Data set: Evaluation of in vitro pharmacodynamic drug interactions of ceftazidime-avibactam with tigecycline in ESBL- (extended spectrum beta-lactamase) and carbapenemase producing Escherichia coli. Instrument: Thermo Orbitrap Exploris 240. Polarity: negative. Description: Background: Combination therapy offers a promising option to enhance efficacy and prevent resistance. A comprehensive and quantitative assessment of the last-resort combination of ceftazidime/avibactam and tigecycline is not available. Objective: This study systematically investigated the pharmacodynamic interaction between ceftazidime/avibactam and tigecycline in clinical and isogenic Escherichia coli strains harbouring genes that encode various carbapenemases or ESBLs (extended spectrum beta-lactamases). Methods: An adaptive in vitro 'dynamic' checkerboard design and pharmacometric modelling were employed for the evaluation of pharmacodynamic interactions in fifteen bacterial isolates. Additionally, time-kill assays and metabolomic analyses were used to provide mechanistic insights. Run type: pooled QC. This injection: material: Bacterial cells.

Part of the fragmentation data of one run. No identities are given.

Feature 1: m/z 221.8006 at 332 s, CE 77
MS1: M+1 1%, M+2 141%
61.9884  81; 123.9022  999; 221.8005  152

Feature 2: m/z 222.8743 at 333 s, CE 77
61.9884  999; 123.9025  38; 125.9000  38

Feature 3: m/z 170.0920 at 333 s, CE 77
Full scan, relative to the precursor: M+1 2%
71.0293  61; 72.0091  546; 109.0757  192;
153.0654  999; 170.0924  603

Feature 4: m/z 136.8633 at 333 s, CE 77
90.0960  34; 136.8630  999

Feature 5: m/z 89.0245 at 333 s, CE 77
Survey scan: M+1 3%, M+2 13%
43.0191  467; 89.0246  999

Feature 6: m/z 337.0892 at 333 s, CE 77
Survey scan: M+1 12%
61.9885  999; 116.9349  463; 212.8351  435;
214.8321  565; 310.8923  438

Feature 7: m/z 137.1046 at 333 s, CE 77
46.0016  5; 137.1047  999

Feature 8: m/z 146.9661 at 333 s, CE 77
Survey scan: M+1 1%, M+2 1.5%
45.9936  47; 61.9885  999

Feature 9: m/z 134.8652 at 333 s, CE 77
134.8656  999

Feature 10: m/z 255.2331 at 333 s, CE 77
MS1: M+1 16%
150.7831  36; 255.2329  999

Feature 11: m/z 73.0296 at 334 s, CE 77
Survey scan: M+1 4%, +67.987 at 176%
45.8997  45; 73.0296  999

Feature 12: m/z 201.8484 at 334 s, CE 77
61.9885  999; 123.9026  124

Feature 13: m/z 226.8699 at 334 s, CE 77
59.0140  61; 61.9884  999; 183.1508  43

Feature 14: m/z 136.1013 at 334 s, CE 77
42.3751  46; 43.5151  46; 67.1383  46;
69.0475  49; 74.3979  45; 74.4108  51;
115.0861  48; 136.1007  999

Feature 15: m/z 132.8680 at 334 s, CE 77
132.8336  6; 132.8416  8; 132.8681  999

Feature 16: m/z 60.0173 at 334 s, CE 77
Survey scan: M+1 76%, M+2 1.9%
60.0173  999

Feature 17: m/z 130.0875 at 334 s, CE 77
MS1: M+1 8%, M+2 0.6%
62.9167  6; 130.0875  999

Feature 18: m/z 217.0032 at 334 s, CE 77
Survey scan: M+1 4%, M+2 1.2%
59.0139  999; 116.9346  66; 174.9925  296;
217.0042  84

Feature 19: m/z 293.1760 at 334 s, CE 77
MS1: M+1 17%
61.9887  85; 71.0142  61; 176.9957  47;
220.1476  497; 221.1546  999; 236.1049  584

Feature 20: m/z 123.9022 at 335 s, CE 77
45.4919  23; 50.4850  22; 59.3368  26;
63.2847  30; 123.9023  999

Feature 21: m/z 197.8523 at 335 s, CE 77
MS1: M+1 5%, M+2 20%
61.9884  999; 197.8526  41

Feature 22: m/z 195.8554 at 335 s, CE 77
45.9936  32; 61.9884  999

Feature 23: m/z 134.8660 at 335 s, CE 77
134.8389  8; 134.8655  999

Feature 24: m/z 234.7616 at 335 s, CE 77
59.0140  549; 92.9518  48; 111.8749  47;
132.8684  161; 134.8656  999; 136.8630  535;
137.1048  494; 175.9627  57; 189.0028  54;
234.7614  71

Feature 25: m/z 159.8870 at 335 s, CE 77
43.5314  47; 61.9885  999; 102.1119  39;
150.4350  49; 159.8876  177

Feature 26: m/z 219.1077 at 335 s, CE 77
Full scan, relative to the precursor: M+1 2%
59.0140  64; 77.3171  43; 116.9348  52;
137.1048  999; 169.2702  46

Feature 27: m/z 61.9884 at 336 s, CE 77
45.9935  64; 61.9885  999

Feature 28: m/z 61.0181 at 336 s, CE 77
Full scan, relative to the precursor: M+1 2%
61.0182  999

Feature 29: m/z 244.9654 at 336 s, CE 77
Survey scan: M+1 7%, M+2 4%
59.0139  999; 65.6868  32; 146.9088  67

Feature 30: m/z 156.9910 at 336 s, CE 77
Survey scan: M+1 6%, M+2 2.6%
59.0139  999; 112.9228  473

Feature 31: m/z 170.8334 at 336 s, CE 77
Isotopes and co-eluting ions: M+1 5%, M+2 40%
97.0560  171; 99.8818  208; 104.9266  152;
125.0719  163; 170.8335  999

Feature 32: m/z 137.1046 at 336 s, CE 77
136.8630  109; 137.0685  6; 137.0773  6;
137.0830  10; 137.1048  999; 137.1324  9;
137.1482  5

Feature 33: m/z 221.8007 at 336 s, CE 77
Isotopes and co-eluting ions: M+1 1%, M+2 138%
61.9885  88; 123.9023  999; 221.8007  129

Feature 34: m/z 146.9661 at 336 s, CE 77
45.9935  42; 61.9885  999

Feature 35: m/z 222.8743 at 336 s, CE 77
61.9885  999; 123.9025  32; 125.9004  33

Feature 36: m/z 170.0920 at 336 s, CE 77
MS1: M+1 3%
72.0093  408; 97.0754  97; 109.0758  92;
153.0656  999; 170.0919  421

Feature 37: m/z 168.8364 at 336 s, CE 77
57.9219  147; 64.6817  131; 168.8360  999

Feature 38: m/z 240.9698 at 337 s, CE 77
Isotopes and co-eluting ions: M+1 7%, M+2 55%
59.0139  999; 61.9885  56

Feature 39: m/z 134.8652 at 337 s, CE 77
134.8656  999; 135.0451  5

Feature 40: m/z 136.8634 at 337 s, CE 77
136.8631  125; 137.0771  10; 137.1048  999;
137.1264  9; 137.1494  6

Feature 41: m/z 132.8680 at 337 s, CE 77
132.8331  6; 132.8681  999; 132.9100  6

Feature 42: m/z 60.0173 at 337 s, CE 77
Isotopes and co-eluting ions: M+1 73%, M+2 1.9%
60.0173  999

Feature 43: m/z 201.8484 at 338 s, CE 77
45.9935  42; 61.9885  999; 123.9025  123;
201.8459  32

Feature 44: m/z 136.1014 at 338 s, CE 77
44.5820  25; 49.1725  24; 51.0954  27;
54.1597  35; 64.5987  26; 90.8880  26;
136.1008  999

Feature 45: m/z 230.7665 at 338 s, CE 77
65.9159  41; 95.3773  41; 121.8124  38;
132.8681  999; 141.5589  41; 156.6583  43;
188.7678  44

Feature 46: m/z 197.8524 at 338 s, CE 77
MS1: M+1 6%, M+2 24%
61.9885  999; 197.8523  36

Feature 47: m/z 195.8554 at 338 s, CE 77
45.9936  38; 61.9885  999

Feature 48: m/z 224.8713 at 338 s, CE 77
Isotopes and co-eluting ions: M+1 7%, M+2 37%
61.9885  999

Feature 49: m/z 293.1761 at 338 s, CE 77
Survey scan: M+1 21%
52.9004  49; 60.9731  52; 61.9887  94;
192.1171  46; 220.1470  486; 221.1547  999;
236.1059  542

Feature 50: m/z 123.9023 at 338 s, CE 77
41.0146  35; 50.3392  26; 77.4390  21;
86.8237  26; 91.3042  21; 123.9024  999

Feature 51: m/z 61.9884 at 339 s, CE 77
45.9935  72; 61.9885  999

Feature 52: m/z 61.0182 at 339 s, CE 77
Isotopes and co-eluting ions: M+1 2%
53.9197  5; 61.0181  999

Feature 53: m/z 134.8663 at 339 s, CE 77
134.8656  999; 134.9083  6

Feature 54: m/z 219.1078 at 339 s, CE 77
59.0140  117; 81.3344  30; 97.1533  33;
137.1047  999

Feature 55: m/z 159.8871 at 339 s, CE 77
52.1722  47; 61.9885  999; 66.1750  46;
68.8167  46; 71.2867  50; 159.8868  108

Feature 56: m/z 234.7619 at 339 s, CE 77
59.0139  649; 131.9732  118; 132.8686  255;
134.8656  999; 136.8626  531; 137.1049  830;
170.8310  53

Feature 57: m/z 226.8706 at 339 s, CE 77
59.0139  70; 61.9885  999; 183.1509  42

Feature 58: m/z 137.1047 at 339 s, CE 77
46.0016  5; 137.1048  999

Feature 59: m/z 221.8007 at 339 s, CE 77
61.9885  88; 123.9023  999; 221.8007  117

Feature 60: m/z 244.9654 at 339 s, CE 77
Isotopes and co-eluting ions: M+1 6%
59.0140  999; 121.9075  35; 146.9098  46;
201.0391  39

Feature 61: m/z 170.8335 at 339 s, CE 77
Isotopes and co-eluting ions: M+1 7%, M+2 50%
84.0028  104; 152.8922  116; 170.8338  999

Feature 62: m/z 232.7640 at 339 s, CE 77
59.0138  92; 109.8774  49; 132.8680  686;
133.8522  43; 134.8656  999; 209.1870  46;
232.7642  91

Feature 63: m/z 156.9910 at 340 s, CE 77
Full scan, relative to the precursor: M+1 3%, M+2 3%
59.0139  999; 64.9177  66; 112.1081  79;
112.9226  365
